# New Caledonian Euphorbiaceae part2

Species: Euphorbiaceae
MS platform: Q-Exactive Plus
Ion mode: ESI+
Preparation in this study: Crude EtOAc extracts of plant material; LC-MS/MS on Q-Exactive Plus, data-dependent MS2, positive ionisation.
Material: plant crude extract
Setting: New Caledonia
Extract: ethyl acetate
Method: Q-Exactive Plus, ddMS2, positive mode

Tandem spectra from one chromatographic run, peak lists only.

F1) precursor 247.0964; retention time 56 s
95.0495=24 | 105.0701=21 | 109.0650=18 | 123.0442=22 | 131.0855=24 | 145.1012=80 | 155.0854=29 | 159.0805=38 | 168.9170=22 | 173.0960=100 | 183.0803=32 | 186.9277=24 | 187.0753=18 | 191.1066=20 | 201.0909=93 | 219.1015=35 | 229.0857=32 | 247.0963=52

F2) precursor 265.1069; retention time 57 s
105.0701=58 | 107.0858=50 | 119.0857=27 | 121.0649=32 | 131.0854=32 | 133.0649=36 | 133.1012=30 | 135.0805=92 | 137.0960=31 | 145.1012=100 | 149.0960=42 | 159.0805=31 | 161.0960=29 | 173.0961=100 | 175.1115=30 | 191.1067=34 | 201.0910=66 | 219.1014=44

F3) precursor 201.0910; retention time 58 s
105.0702=18 | 117.0701=15 | 130.0779=15 | 131.0860=10 | 142.0779=10 | 143.0858=7 | 145.0650=10 | 145.1013=81 | 146.1044=6 | 155.0855=30 | 155.9749=8 | 158.0727=26 | 159.0805=12 | 173.0603=10 | 173.0961=97 | 174.0994=8 | 183.0804=19 | 201.0911=100

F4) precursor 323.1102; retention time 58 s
61.0114=6 | 65.8927=8 | 65.8996=7 | 90.0780=4 | 91.0573=3 | 124.8946=4 | 147.0442=7 | 228.9280=29 | 230.9082=5 | 244.9729=7 | 245.9311=7 | 246.9392=19 | 263.9418=20 | 323.1106=100

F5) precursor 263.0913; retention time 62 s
55.0184=26 | 107.0495=30 | 121.0286=28 | 123.0442=99 | 133.0646=40 | 145.0647=30 | 147.0440=100 | 147.0801=19 | 157.0647=31 | 161.0600=41 | 171.0803=23 | 173.0593=41 | 175.0750=29 | 185.0592=39 | 199.0758=60 | 203.0704=26 | 203.9305=48 | 217.0861=78

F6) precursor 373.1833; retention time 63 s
61.0110=1 | 65.8929=1 | 65.8978=2 | 65.9008=1 | 79.0218=1 | 85.0281=1 | 193.1195=2 | 195.8765=1 | 203.0526=21 | 207.8757=1 | 224.8886=1 | 225.8853=19 | 243.9988=1 | 276.9443=1 | 294.9544=19 | 295.9545=1 | 373.1833=100

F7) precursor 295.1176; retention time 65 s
65.8972=6 | 79.0218=9 | 121.0653=4 | 131.0855=4 | 157.1016=4 | 161.0600=4 | 163.0391=11 | 165.0909=8 | 175.1123=10 | 185.0964=12 | 193.0494=4 | 203.1071=10 | 213.0912=8 | 216.9765=16 | 225.8855=15 | 231.1010=10 | 234.9882=100 | 235.9900=4

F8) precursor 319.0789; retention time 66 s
61.0113=5 | 64.9517=41 | 79.9026=5 | 171.0619=6 | 246.0552=5 | 271.0578=38 | 301.0683=11 | 302.0691=6 | 319.0785=100

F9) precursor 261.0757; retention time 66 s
55.0184=12 | 73.0289=28 | 145.0645=37 | 147.0438=41 | 159.0801=22 | 161.0597=13 | 169.0648=19 | 171.0439=100 | 173.0595=50 | 185.0596=14 | 187.0390=14 | 187.0750=37 | 189.0544=24 | 192.9622=13 | 197.0596=97 | 201.0547=54 | 215.0701=72 | 216.0736=12

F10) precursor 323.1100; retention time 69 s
61.0113=4 | 67.8824=3 | 78.9849=3 | 205.0491=5 | 228.9285=18 | 230.9073=7 | 244.9721=4 | 245.9302=16 | 246.9392=15 | 263.9419=19 | 323.1097=100

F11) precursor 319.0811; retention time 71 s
131.0492=55 | 159.0440=43 | 169.0645=43 | 171.0439=23 | 185.0595=24 | 187.0390=76 | 187.0750=27 | 191.0702=67 | 197.0596=24 | 201.0539=27 | 215.0348=28 | 215.0696=38 | 218.0573=34 | 219.0649=77 | 231.0644=33 | 259.0595=34 | 260.0678=56 | 287.0550=100

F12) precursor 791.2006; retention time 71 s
139.0754=1 | 232.8678=1 | 233.0785=6 | 303.9711=1 | 325.4015=1 | 407.0944=100 | 408.0995=10
